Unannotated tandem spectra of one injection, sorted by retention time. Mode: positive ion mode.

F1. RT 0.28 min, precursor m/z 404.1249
[58.031,91], [94.059,82], [118.050,85], [132.047,77], [145.050,82], [146.054,110], [188.088,82], [189.064,115], [191.078,295], [202.107,171], [212.108,90], [239.130,91], [245.091,241], [255.074,231], [255.110,255], [272.097,94], [277.093,430], [278.100,80], [287.141,79], [326.146,1000], [327.149,203], [404.125,129]

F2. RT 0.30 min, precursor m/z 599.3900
[102.088,298], [120.951,91], [123.114,165], [145.053,94], [166.153,133], [184.167,604], [202.106,124], [216.122,1000], [217.124,87], [225.912,94], [245.150,132], [285.179,129], [294.873,89], [298.200,327], [302.190,97], [345.248,91], [367.259,89], [385.272,250], [386.275,96], [399.113,91], [499.298,140], [599.391,524]

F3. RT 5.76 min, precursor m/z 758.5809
[83.057,137], [86.091,114], [125.099,141], [148.982,123], [154.079,123], [160.035,139], [184.074,1000], [185.060,112], [199.142,118], [204.903,123], [213.044,146], [252.799,116], [284.976,125], [386.959,144], [467.899,121], [591.178,132], [612.065,114], [618.069,118], [700.237,123], [701.258,130], [719.083,125], [756.544,128]

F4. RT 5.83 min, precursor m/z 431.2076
[80.054,123], [105.068,91], [107.081,106], [119.083,104], [133.063,1000], [133.093,85], [134.066,251], [135.079,230], [145.046,106], [171.018,115], [201.111,102], [205.199,102], [216.976,94], [225.900,89], [226.956,117], [243.109,140], [252.963,91], [311.988,87], [327.171,94], [329.891,104], [340.199,91], [371.166,98]

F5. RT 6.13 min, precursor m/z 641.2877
[161.097,72], [166.037,141], [177.090,63], [218.079,63], [228.078,64], [230.138,102], [233.075,318], [245.093,64], [284.092,60], [300.112,1000], [301.114,88], [367.007,64], [367.149,780], [368.153,129], [387.656,69], [415.219,74], [434.186,379], [434.686,522], [435.185,191], [437.197,81], [513.197,93], [525.174,126]

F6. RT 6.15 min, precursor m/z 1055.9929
[119.083,104], [235.071,149], [367.152,80], [367.655,86], [434.187,1000], [434.684,616], [435.195,279], [435.684,227], [437.215,125], [439.209,84], [595.149,82], [599.195,112], [601.177,89], [607.226,91], [641.180,102], [641.288,382], [641.345,143], [641.787,248], [642.214,95], [642.286,104], [642.778,82], [644.268,97]

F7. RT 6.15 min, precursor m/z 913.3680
[186.081,52], [218.937,75], [313.746,48], [386.733,42], [415.207,59], [436.136,61], [437.193,799], [438.195,342], [438.249,51], [439.202,88], [455.157,47], [489.198,57], [495.067,48], [495.150,182], [495.275,54], [496.153,90], [497.153,99], [499.165,1000], [500.166,357], [501.161,125], [501.203,49], [655.574,42]

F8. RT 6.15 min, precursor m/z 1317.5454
[404.264,89], [437.206,138], [459.097,59], [481.220,96], [489.135,1000], [490.136,415], [491.136,375], [492.136,58], [495.152,105], [527.365,63], [628.537,81], [629.544,76], [867.427,58], [868.372,75], [874.661,58], [902.205,71], [903.339,441], [903.555,60], [904.346,265], [904.446,75], [905.340,137], [1026.229,81]

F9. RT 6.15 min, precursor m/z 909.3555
[281.128,50], [403.689,49], [426.225,48], [437.194,1000], [438.195,406], [439.197,202], [452.151,54], [471.178,100], [489.134,63], [490.016,48], [490.133,89], [491.137,189], [492.136,128], [493.138,83], [495.150,216], [496.159,191], [497.157,72], [499.165,385], [500.168,77], [509.124,49], [675.073,49], [871.366,65]

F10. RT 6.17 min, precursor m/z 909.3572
[109.917,47], [220.162,49], [277.072,54], [327.283,54], [353.071,41], [416.218,54], [437.195,1000], [437.287,79], [438.197,196], [439.199,74], [453.652,44], [462.023,59], [471.170,58], [472.176,46], [491.138,97], [494.149,52], [495.153,113], [497.157,106], [497.261,53], [499.163,255], [500.166,101], [906.688,48]

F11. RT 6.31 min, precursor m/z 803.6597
[124.997,93], [133.050,85], [162.066,111], [182.058,99], [184.073,1000], [185.074,107], [196.924,135], [251.140,125], [275.029,85], [321.073,113], [335.206,85], [386.995,95], [544.790,105], [547.885,85], [549.547,99], [591.963,111], [650.058,115], [662.617,181], [665.065,95], [673.153,101], [697.932,101], [700.702,93]

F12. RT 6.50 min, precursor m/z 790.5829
[117.092,116], [175.132,264], [176.128,95], [184.072,1000], [185.071,124], [245.097,87], [265.255,101], [291.212,87], [340.145,90], [352.280,83], [399.038,75], [499.909,106], [525.135,78], [551.142,73], [605.549,254], [606.564,83], [607.594,78], [633.566,73], [676.256,75], [707.459,99], [787.690,87], [788.613,124]

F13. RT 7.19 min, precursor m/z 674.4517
[82.901,94], [86.885,75], [103.070,98], [107.004,106], [119.082,105], [132.985,108], [138.060,126], [177.113,92], [242.283,1000], [243.229,98], [243.285,197], [248.807,105], [263.066,84], [264.270,89], [290.090,84], [302.988,84], [380.976,106], [398.275,90], [419.171,90], [484.316,97], [572.208,92], [641.299,76]

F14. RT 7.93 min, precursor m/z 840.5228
[86.095,141], [184.072,1000], [185.073,197], [204.096,141], [207.999,124], [298.197,120], [308.773,151], [457.063,135], [539.180,174], [577.518,213], [578.519,294], [599.504,122], [640.523,114], [722.561,118], [742.610,124], [756.551,141], [777.612,135], [778.598,126], [780.536,155], [782.562,317], [782.664,130], [837.676,240]

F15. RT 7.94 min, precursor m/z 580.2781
[103.036,134], [107.086,183], [119.085,230], [123.099,136], [135.108,139], [140.988,149], [143.033,152], [149.031,194], [175.027,160], [177.111,165], [214.014,126], [229.108,136], [239.234,144], [240.158,128], [258.907,136], [332.203,123], [365.071,136], [435.223,128], [561.266,120], [562.266,188], [578.636,186], [580.278,1000]

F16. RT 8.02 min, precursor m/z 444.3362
[81.029,388], [81.063,337], [118.920,234], [121.100,246], [122.900,297], [149.132,377], [161.134,263], [176.064,274], [180.965,240], [189.027,417], [192.037,314], [201.125,366], [231.083,274], [257.077,349], [261.125,349], [264.269,251], [299.121,269], [321.208,446], [324.354,257], [330.169,269], [441.887,314], [444.337,1000]

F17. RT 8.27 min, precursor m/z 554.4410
[85.089,87], [102.090,229], [121.059,81], [123.118,127], [128.109,112], [185.115,92], [199.132,144], [242.288,125], [252.048,87], [252.967,94], [283.261,398], [284.269,154], [298.201,127], [307.102,81], [340.324,1000], [341.328,94], [366.355,117], [428.268,98], [438.963,98], [497.263,110], [538.263,112], [554.437,98]

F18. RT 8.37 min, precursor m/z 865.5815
[86.095,140], [113.093,137], [184.072,270], [204.108,147], [208.003,161], [265.249,154], [283.019,214], [283.055,142], [319.264,149], [337.267,157], [341.308,161], [350.275,135], [551.510,142], [603.460,186], [603.532,415], [604.540,352], [605.546,1000], [606.550,364], [627.531,154], [659.588,145], [782.577,186], [783.563,205]

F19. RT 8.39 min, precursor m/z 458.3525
[129.135,178], [155.060,84], [186.988,144], [192.953,102], [209.142,76], [228.159,113], [250.944,142], [255.007,93], [264.315,113], [277.063,100], [287.200,87], [291.073,127], [296.083,147], [311.297,73], [340.148,93], [358.339,80], [387.687,133], [443.364,122], [445.229,102], [456.150,118], [456.817,78], [458.356,1000]

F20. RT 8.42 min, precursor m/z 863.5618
[66.005,127], [109.101,154], [144.061,123], [145.096,127], [184.070,415], [186.084,145], [204.084,158], [264.273,132], [341.303,268], [425.294,145], [573.473,136], [600.484,143], [603.533,629], [604.539,263], [605.546,1000], [606.549,324], [608.720,132], [661.608,125], [677.641,193], [782.557,147], [860.531,143], [861.544,140]

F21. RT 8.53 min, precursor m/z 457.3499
[145.108,109], [198.781,57], [219.136,97], [233.923,116], [251.990,78], [258.047,67], [268.083,94], [271.237,57], [273.994,80], [279.314,76], [285.819,92], [378.327,86], [389.270,105], [394.981,76], [407.031,99], [413.739,74], [439.259,95], [455.305,88], [457.350,1000]

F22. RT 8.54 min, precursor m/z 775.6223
[84.082,48], [118.085,47], [146.982,150], [158.119,49], [184.073,1000], [185.076,95], [186.078,55], [244.089,49], [253.295,60], [512.336,48], [582.769,53], [591.537,80], [591.579,74], [593.544,53], [603.536,73], [633.573,101], [637.559,55], [683.449,52], [705.581,49], [760.610,49], [761.636,59], [772.626,48]

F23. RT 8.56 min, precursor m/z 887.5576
[184.072,417], [203.174,165], [283.018,1000], [284.020,260], [341.305,263], [603.541,170], [605.555,255], [606.552,497], [607.556,198], [625.508,175], [626.586,165], [627.435,167], [627.527,322], [628.534,211], [629.546,291], [687.630,232], [703.645,193], [753.584,188], [782.567,242], [824.598,165], [884.718,170], [887.555,327]

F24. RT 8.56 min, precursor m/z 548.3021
[83.927,100], [94.080,107], [102.029,112], [104.059,104], [111.041,135], [119.084,1000], [120.086,105], [129.053,111], [133.064,112], [135.077,164], [144.064,124], [145.106,116], [147.084,114], [151.074,164], [173.136,117], [182.103,140], [194.106,119], [226.154,136], [263.128,288], [279.128,104], [531.263,107], [531.298,100]

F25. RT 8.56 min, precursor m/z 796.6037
[86.093,63], [101.094,94], [133.043,95], [146.988,138], [147.011,70], [163.037,73], [184.073,1000], [185.076,95], [186.081,96], [195.007,110], [216.125,66], [255.153,69], [424.266,68], [580.363,64], [599.487,98], [626.515,65], [654.550,74], [655.569,84], [657.636,64], [782.572,95], [794.560,96], [794.616,84]

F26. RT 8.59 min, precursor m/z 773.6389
[113.133,56], [125.003,58], [183.789,53], [184.073,1000], [185.073,91], [204.096,48], [242.279,60], [449.369,59], [516.402,50], [603.535,120], [604.536,60], [630.548,54], [632.561,70], [633.575,92], [634.586,56], [676.735,53], [725.507,80], [761.597,85], [764.496,60], [769.553,82], [770.548,89], [773.642,59]

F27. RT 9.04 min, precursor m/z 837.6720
[51.951,55], [120.964,63], [146.982,77], [154.156,64], [184.073,1000], [185.074,111], [186.078,85], [262.048,56], [284.997,55], [577.514,204], [578.524,52], [655.564,59], [774.566,66], [777.536,61], [777.600,57], [778.564,56], [779.624,57], [782.566,108], [834.593,68], [835.622,67], [835.667,105], [837.670,62]

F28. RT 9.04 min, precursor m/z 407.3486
[124.996,72], [167.015,79], [180.083,95], [184.072,1000], [205.972,84], [222.204,71], [248.159,82], [251.064,105], [264.266,468], [265.273,122], [266.280,69], [277.006,79], [289.078,89], [339.188,78], [341.245,84], [343.301,102], [360.319,117], [361.315,75], [364.149,91], [374.316,73], [392.339,84], [405.348,125]

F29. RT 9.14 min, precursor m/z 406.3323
[87.040,121], [91.971,180], [97.100,100], [111.114,88], [111.937,100], [114.095,90], [125.001,117], [181.069,88], [184.071,1000], [185.071,170], [202.107,112], [229.150,137], [238.116,125], [250.116,102], [255.985,135], [262.251,119], [264.267,297], [264.318,90], [265.272,331], [292.183,112], [315.279,119], [316.869,115]

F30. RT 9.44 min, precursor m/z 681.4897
[133.086,141], [151.103,170], [153.157,166], [183.215,125], [210.178,122], [233.171,127], [249.199,134], [318.137,122], [353.217,125], [383.327,145], [425.376,138], [441.265,134], [465.267,154], [498.655,127], [551.320,154], [607.388,297], [608.419,136], [614.398,177], [647.004,129], [663.452,1000], [664.452,259], [678.402,143]

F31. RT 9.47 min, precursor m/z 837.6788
[86.093,84], [104.104,77], [107.846,86], [153.123,100], [184.071,1000], [185.075,155], [186.082,78], [231.213,83], [232.093,86], [243.232,87], [577.521,189], [585.531,77], [701.600,83], [723.486,89], [774.568,111], [775.543,126], [776.600,84], [778.598,129], [780.796,80], [834.603,77], [834.707,95], [837.680,104]

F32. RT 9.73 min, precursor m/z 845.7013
[86.093,91], [109.103,76], [135.105,70], [143.085,86], [150.100,69], [184.072,1000], [185.078,122], [185.131,70], [203.177,76], [239.237,73], [309.003,74], [377.245,75], [515.179,70], [603.513,122], [605.545,139], [659.605,113], [660.529,101], [661.607,153], [723.504,73], [782.576,98], [843.642,79], [845.701,89]

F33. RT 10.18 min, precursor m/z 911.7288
[124.085,109], [160.914,120], [184.078,144], [207.120,131], [277.149,125], [283.947,142], [305.981,395], [306.975,113], [309.000,142], [335.218,155], [338.266,111], [575.251,124], [578.523,148], [579.537,155], [593.046,122], [593.297,138], [611.480,114], [795.653,122], [851.650,164], [909.539,216], [909.715,526], [911.733,1000]

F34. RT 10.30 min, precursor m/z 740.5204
[95.082,300], [109.105,151], [146.980,158], [147.113,156], [157.119,166], [164.008,260], [165.007,142], [165.121,166], [183.062,142], [184.073,317], [245.202,137], [267.277,142], [295.905,151], [467.401,182], [537.516,189], [577.518,312], [599.504,161], [603.533,1000], [604.539,154], [683.793,151], [696.461,250], [740.525,518]

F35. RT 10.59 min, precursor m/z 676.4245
[103.044,110], [116.087,108], [120.089,103], [121.090,144], [127.146,99], [138.097,114], [265.185,126], [265.249,95], [311.320,103], [356.988,122], [388.340,126], [406.946,118], [420.177,142], [468.015,95], [585.801,128], [597.886,154], [612.581,110], [664.002,101], [669.217,138], [673.590,124], [674.659,191], [676.426,1000]

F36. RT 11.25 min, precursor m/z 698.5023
[97.028,78], [109.095,84], [109.978,84], [111.121,80], [116.083,89], [117.081,92], [119.084,1000], [120.086,178], [193.155,79], [201.126,98], [204.148,75], [267.263,76], [307.117,132], [413.330,88], [426.255,80], [430.283,92], [469.726,83], [568.848,79], [599.489,136], [681.461,191], [694.628,126], [695.633,182]

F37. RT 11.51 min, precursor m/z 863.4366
[71.090,116], [111.045,103], [119.084,348], [157.123,100], [166.976,111], [175.074,93], [193.079,95], [243.204,90], [251.148,87], [269.119,84], [281.223,103], [299.024,89], [412.486,98], [414.216,85], [415.211,161], [416.208,153], [427.249,92], [428.251,129], [541.304,85], [573.329,101], [756.497,87], [863.437,1000]

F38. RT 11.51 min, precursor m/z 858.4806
[95.044,115], [119.084,897], [129.051,192], [130.058,106], [133.065,145], [135.077,144], [136.082,113], [138.853,106], [214.156,115], [281.135,112], [295.118,173], [413.217,219], [414.218,126], [415.215,211], [416.207,194], [427.251,1000], [428.253,357], [429.241,178], [573.305,254], [574.309,137], [789.515,110], [841.455,234]

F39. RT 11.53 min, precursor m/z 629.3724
[95.080,95], [100.075,119], [131.033,93], [149.016,144], [149.035,127], [191.013,110], [357.142,138], [359.351,112], [370.090,129], [391.170,95], [393.300,129], [428.267,106], [440.196,127], [441.202,110], [452.374,101], [485.366,97], [496.285,95], [583.095,119], [624.351,123], [626.459,95], [626.646,106], [629.369,1000]

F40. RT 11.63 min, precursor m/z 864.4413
[117.104,95], [119.084,222], [164.110,86], [167.061,88], [177.053,90], [228.207,108], [228.964,88], [254.127,108], [315.085,114], [406.057,92], [415.209,112], [417.228,119], [427.120,102], [428.255,322], [429.259,242], [523.369,102], [550.157,102], [564.460,88], [618.866,88], [742.470,139], [755.444,90], [864.441,1000]

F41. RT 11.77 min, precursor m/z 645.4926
[97.096,82], [118.093,77], [133.079,68], [161.111,85], [205.111,97], [233.036,95], [254.892,76], [268.268,71], [276.070,70], [287.003,70], [295.269,97], [347.219,86], [359.177,103], [361.339,76], [421.881,68], [489.003,74], [495.273,80], [503.317,70], [530.527,77], [542.526,91], [608.418,1000], [625.672,74]

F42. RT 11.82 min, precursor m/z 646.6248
[97.098,113], [110.098,152], [111.070,121], [141.158,134], [176.064,119], [194.017,136], [195.020,119], [216.924,271], [262.260,123], [308.985,158], [309.286,115], [310.342,109], [313.273,128], [438.933,111], [530.376,138], [532.292,105], [608.416,1000], [609.416,484], [629.258,113], [629.632,103], [644.607,304], [646.629,761]

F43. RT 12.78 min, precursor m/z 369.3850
[80.947,414], [87.974,198], [104.003,198], [133.925,259], [135.002,201], [162.999,212], [164.024,230], [176.065,216], [185.131,176], [186.207,184], [196.989,248], [199.000,216], [215.991,205], [259.235,223], [270.129,180], [283.294,241], [301.182,198], [310.180,187], [313.177,180], [324.329,1000], [325.333,425], [369.387,612]

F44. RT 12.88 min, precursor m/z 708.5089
[132.097,94], [162.993,89], [218.921,91], [307.237,95], [386.724,83], [461.469,84], [464.482,91], [495.263,382], [496.270,181], [544.547,90], [551.327,752], [552.331,228], [553.338,123], [607.388,1000], [608.392,296], [609.394,109], [612.078,86], [659.410,91], [663.454,460], [664.456,271], [665.454,195], [705.665,106]

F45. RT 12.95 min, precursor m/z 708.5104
[191.030,42], [228.792,36], [383.148,36], [439.141,39], [439.200,71], [495.265,517], [496.269,145], [497.265,62], [533.512,44], [551.327,1000], [552.332,307], [552.389,43], [553.336,86], [605.663,37], [607.122,36], [607.389,824], [608.395,415], [609.408,73], [610.404,39], [663.453,656], [664.455,494], [665.464,102]

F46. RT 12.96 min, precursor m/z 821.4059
[97.059,120], [154.148,132], [156.113,155], [156.133,229], [158.094,122], [158.120,143], [158.153,184], [161.103,304], [163.096,233], [164.123,132], [184.101,176], [191.998,132], [203.134,161], [236.151,141], [312.946,122], [386.759,122], [525.963,122], [685.433,1000], [686.438,792], [688.441,124], [756.549,170], [821.397,122]

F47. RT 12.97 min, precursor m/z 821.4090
[50.911,123], [119.052,128], [156.113,125], [156.137,214], [157.096,160], [158.129,342], [158.158,147], [158.185,145], [158.963,141], [159.129,151], [161.085,123], [162.104,208], [165.114,134], [209.153,123], [298.021,206], [517.314,123], [685.376,128], [685.433,1000], [685.507,301], [686.440,574], [687.444,364], [756.553,297]

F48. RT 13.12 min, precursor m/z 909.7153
[124.085,467], [146.981,119], [212.094,131], [242.282,166], [246.246,123], [247.168,1000], [248.162,166], [249.136,171], [249.163,299], [283.016,178], [296.203,133], [362.210,125], [578.520,130], [608.398,128], [632.496,137], [723.489,296], [782.569,218], [783.565,161], [851.657,147], [907.537,190], [907.691,130], [909.716,732]

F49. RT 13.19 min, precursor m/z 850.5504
[123.114,140], [146.978,440], [165.014,111], [184.071,264], [189.114,176], [339.289,117], [426.182,109], [441.237,106], [577.522,108], [599.497,134], [662.617,122], [668.591,268], [723.488,184], [724.497,126], [781.615,176], [782.563,1000], [783.561,543], [784.564,214], [791.615,165], [793.584,140], [794.602,153], [850.538,124]

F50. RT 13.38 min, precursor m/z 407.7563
[86.095,385], [107.088,406], [163.016,698], [164.018,352], [167.033,390], [183.046,346], [184.070,923], [212.939,379], [240.001,352], [264.268,522], [269.087,417], [276.774,396], [331.047,335], [333.148,549], [335.165,835], [335.220,374], [336.169,341], [337.187,670], [338.192,374], [355.192,1000], [356.202,406], [385.279,357]

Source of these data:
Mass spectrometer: maXis
Study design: Cultured microbial communities from cystic fibrosis sputum were grown in tubes and sectioned along an oxygen gradient. Tubes were treated with antibiotics (tobramycin) or left untreated, and sections were profiled by LC-MS.
Run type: blank
Dataset: 3D WinCF Tubes
Tags: cystic fibrosis
MassIVE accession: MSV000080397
